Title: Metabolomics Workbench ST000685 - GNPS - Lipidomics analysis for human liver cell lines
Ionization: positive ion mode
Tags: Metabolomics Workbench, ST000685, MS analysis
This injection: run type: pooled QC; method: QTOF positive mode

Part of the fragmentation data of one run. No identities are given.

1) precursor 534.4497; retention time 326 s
534.4521 100
517.3400 5
516.8329 5
429.3731 7
414.9501 2
397.0458 12
262.2546 13
231.0113 2
165.0942 8
106.0871 5
88.1133 19

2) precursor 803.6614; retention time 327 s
803.6628 100
785.6532 2
785.5842 5
744.4628 14
743.4668 2
743.4434 1
620.4716 12
619.4674 3
618.4631 1
598.4864 3
541.4745 1
413.2652 15
185.0763 1
184.0716 34
146.9791 1
86.0974 1

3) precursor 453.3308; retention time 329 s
453.3348 100
435.3819 18
420.3591 4
417.3702 1
413.2393 1
239.1497 2
187.0360 25
171.0978 1

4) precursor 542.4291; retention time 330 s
542.4297 90
525.3463 21
507.3322 100
483.2494 29
477.2909 16
282.1246 6
271.0513 6
253.0370 10
243.0157 12
241.0148 4
241.0024 6
235.0250 8
225.0116 6
225.0054 22
222.9892 8
196.9716 6
114.0661 14

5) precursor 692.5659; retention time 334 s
692.5695 100
690.3452 2
674.5652 2
414.2713 4
413.2679 2
186.0770 11
185.0774 11
184.0727 40

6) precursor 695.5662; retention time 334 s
695.5684 100
636.4919 25
580.5397 5
512.5004 14
506.4886 2
488.4858 1
482.4974 1
184.0712 1

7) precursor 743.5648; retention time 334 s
743.5647 100
741.1672 1
684.4922 17
560.5002 13
185.0751 1
184.0719 5

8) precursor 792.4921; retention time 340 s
790.0095 6
776.5080 5
774.5451 3
733.4210 30
717.4507 6
609.4390 9
609.3954 7
593.4512 18
542.3277 7
490.2910 19
431.2170 6
409.1649 4
339.2875 23
184.0726 100
162.9547 3
86.0995 4

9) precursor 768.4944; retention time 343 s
768.4938 100
766.1155 2
709.4211 21
627.5188 1
585.5098 1
585.4272 2
547.4744 1
184.0724 14
162.9541 2

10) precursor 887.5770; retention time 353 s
887.5638 31
704.5776 22
627.5342 100
341.3046 13
184.0730 18

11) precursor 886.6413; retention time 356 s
886.6440 100
869.5612 1
804.5503 23
745.4814 5
703.5755 15
621.4846 3
283.0175 1
184.0726 11
104.1076 1

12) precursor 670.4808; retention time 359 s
670.4785 11
653.4524 100
597.3853 4
387.1935 35
331.1293 30

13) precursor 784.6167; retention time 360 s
782.0474 7
186.0764 19
185.0750 45
184.0721 100
124.9986 3

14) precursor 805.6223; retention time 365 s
802.9574 4
746.4838 100
745.4803 8
622.4898 79
621.4852 13
600.5089 14
184.0725 61
146.9806 10

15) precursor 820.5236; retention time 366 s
820.5349 100
813.5848 2
812.5816 2
761.4539 28
754.5329 3
733.5633 9
637.4757 2
633.4847 2
629.5165 2
603.5364 2
478.3403 1
198.0879 9
186.0789 1
184.0725 18
162.9550 4
139.0152 1
124.9971 1
86.0968 1

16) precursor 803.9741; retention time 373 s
745.4780 92
621.4851 100
599.5053 9
184.0729 6
146.9808 5

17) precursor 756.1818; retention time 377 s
185.0754 6
184.0726 100

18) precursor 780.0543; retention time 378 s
778.0335 3
721.4781 100
597.4858 80
575.5035 19
184.0725 10
146.9813 13

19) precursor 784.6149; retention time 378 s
782.0526 5
186.0775 16
185.0761 39
184.0731 100
124.9995 3

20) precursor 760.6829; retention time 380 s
758.1307 9
186.0771 33
185.0752 56
184.0726 100
124.9995 7
86.0973 3

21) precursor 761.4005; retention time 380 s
759.1301 5
187.0805 5
186.0776 37
185.0761 50
184.0733 100

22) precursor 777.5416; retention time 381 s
777.5437 100
775.5380 1
772.5248 1
737.4438 2
664.2708 1
649.9260 3
649.4205 6
637.9291 1
637.4209 1
575.5059 6
509.3055 1
503.3311 1
502.3300 16
502.2593 1
490.2968 1
479.3312 1
478.3278 11
478.2669 1
443.2578 1
419.2521 1
185.0753 1
184.0721 3

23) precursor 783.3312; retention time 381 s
781.0490 8
185.0755 33
184.0728 100
124.9994 4

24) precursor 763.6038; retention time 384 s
758.5667 5
720.4650 19
704.5189 5
623.4988 7
622.4919 30
601.5549 5
600.5079 6
579.5347 27
578.5165 11
575.5027 9
188.0822 7
187.0791 20
186.0764 56
185.0763 45
184.0726 100
164.0081 4

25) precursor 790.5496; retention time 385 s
788.0262 3
649.5195 45
605.5503 17
550.3279 4
184.0730 100

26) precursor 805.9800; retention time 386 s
803.9686 6
747.4936 87
623.5013 63
601.5182 14
184.0730 100
146.9814 8

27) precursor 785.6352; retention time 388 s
783.0624 12
185.0749 36
184.9574 4
184.0727 100
124.9997 8
86.0976 4

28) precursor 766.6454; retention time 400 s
764.0991 4
707.4947 4
625.5192 62
526.3290 5
184.0728 100

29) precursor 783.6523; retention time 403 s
724.4974 27
600.5043 20
578.5214 6
185.0756 4
184.0728 100
146.9808 4

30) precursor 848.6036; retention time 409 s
845.8705 11
789.4883 30
788.4916 55
782.5660 7
766.5891 14
761.5915 100
760.5795 18
724.4998 3
665.4530 3
198.0879 35
185.0779 6
184.0732 89
162.9552 5
139.0142 4
